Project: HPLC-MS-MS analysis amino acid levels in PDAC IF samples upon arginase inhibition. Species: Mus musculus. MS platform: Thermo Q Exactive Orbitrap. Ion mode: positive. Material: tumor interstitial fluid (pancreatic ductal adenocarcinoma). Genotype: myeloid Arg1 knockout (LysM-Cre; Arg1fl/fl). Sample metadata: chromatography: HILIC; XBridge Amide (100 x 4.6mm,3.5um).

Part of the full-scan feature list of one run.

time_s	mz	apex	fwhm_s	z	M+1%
555	320.9153	6.6e5	10	-	-
555	248.9535	4.7e5	10	-	-
555	294.8729	3.9e5	9	-	-
555	346.9300	3.7e5	11	-	-
555	304.9019	3.4e5	8	-	-
555	482.8848	2.6e5	7	-	-
555	230.9428	2.5e5	10	-	-
555	365.1047	2.0e5	11	-	-
555	438.8574	1.7e5	7	-	-
555	472.8546	1.7e5	7	-	-
555	194.8986	1.5e5	11	-	-
555	444.9072	1.4e5	8	-	-
555	247.9696	1.2e5	6	-	-
555	428.9330	1.2e5	9	-	-
555	328.9196	1.1e5	7	-	-
555	368.8906	1.1e5	7	-	-
555	207.0140	1.1e5	9	-	-
555	79.2286	1.0e5	6	-	-
555	194.9665	1.0e5	6	-	-
555	294.8450	9.1e4	6	-	-
555	151.0964	7.6e4	16	-	-
555	233.9538	6.4e4	9	-	-
555	196.8776	6.0e4	7	-	-
557	258.9354	8.9e5	11	-	-
557	340.8805	6.7e5	9	-	-
557	384.9069	5.2e5	9	-	-
557	222.9392	3.9e5	13	-	-
557	120.9609	3.4e5	9	-	-
557	162.8991	3.3e5	11	-	-
557	232.9584	3.1e5	13	-	-
557	402.9181	3.0e5	7	-	-
557	278.8987	2.8e5	11	-	-
557	466.9106	2.7e5	10	-	-
557	374.8780	2.5e5	9	-	-
557	196.8682	2.5e5	7	-	-
557	216.0144	2.5e5	11	-	-
557	225.0255	2.2e5	13	-	-
557	290.9638	1.5e5	14	-	-
557	456.8810	1.5e5	6	-	-
557	386.9043	1.4e5	6	-	-
557	447.1075	1.3e5	9	-	-
557	342.8785	1.2e5	7	-	-
557	422.9372	1.1e5	6	-	-
557	315.9567	9.7e4	9	-	-
557	260.9338	9.5e4	10	-	-
558	180.9870	9.2e5	18	-	-
558	276.9012	7.8e5	10	-	-
558	78.9556	6.2e5	13	-	-
558	330.9561	3.7e5	11	-	-
558	422.8838	3.4e5	7	-	-
558	135.9770	2.3e5	17	-	-
558	302.9260	2.1e5	10	-	-
558	122.9454	1.7e5	11	-	-
558	254.9406	1.7e5	11	-	-
558	206.9254	1.6e5	10	-	-
558	163.9906	1.5e5	14	-	-
558	158.9124	1.5e5	7	-	-
558	222.9449	1.4e5	11	-	-
558	152.9746	1.4e5	13	-	-
558	484.9216	1.3e5	6	-	-
558	127.1058	1.1e5	20	-	-
558	252.9248	1.1e5	7	-	-
559	324.9069	8.7e5	10	-	-
559	96.9217	7.2e5	18	-	-
559	84.9111	4.6e5	27	-	-
559	406.9096	2.9e5	14	-	-
559	304.9414	2.2e5	11	-	-
559	86.9086	1.7e5	37	-	-
559	326.9049	1.6e5	9	-	-
559	178.0238	1.3e5	18	-	-
559	176.0082	1.2e5	14	-	-
559	75.2352	1.2e5	9	-	-
561	368.9331	6.5e5	10	-	-
561	232.9796	5.1e5	17	-	-
561	262.9249	4.0e5	13	-	-
561	106.9505	3.9e5	17	-	-
561	149.9926	3.2e5	17	-	-
561	358.9043	3.2e5	10	-	-
561	440.9070	2.8e5	8	-	-
561	412.9590	2.3e5	7	-	-
561	216.9844	2.1e5	18	-	-
561	180.8941	2.0e5	9	-	-
561	360.9574	2.0e5	10	-	-
561	187.0695	2.0e5	20	-	-
561	360.9017	1.7e5	10	-	-
561	278.9550	1.6e5	14	-	-
561	386.9446	1.5e5	7	-	-
561	150.0136	1.3e5	23	-	-
561	262.8974	1.3e5	8	-	-
561	299.9829	1.3e5	10	-	-
561	231.9957	1.2e5	16	-	-
561	442.9604	1.1e5	11	-	-
561	347.0239	8.8e4	10	-	-
562	260.9277	8.9e5	21	-	-
562	188.9532	7.3e5	14	-	-
562	314.9824	6.9e5	21	-	-
562	342.9299	5.2e5	24	-	-
562	120.9616	4.2e5	13	-	-
562	450.9360	3.8e5	10	-	-
562	366.9987	3.0e5	17	-	-
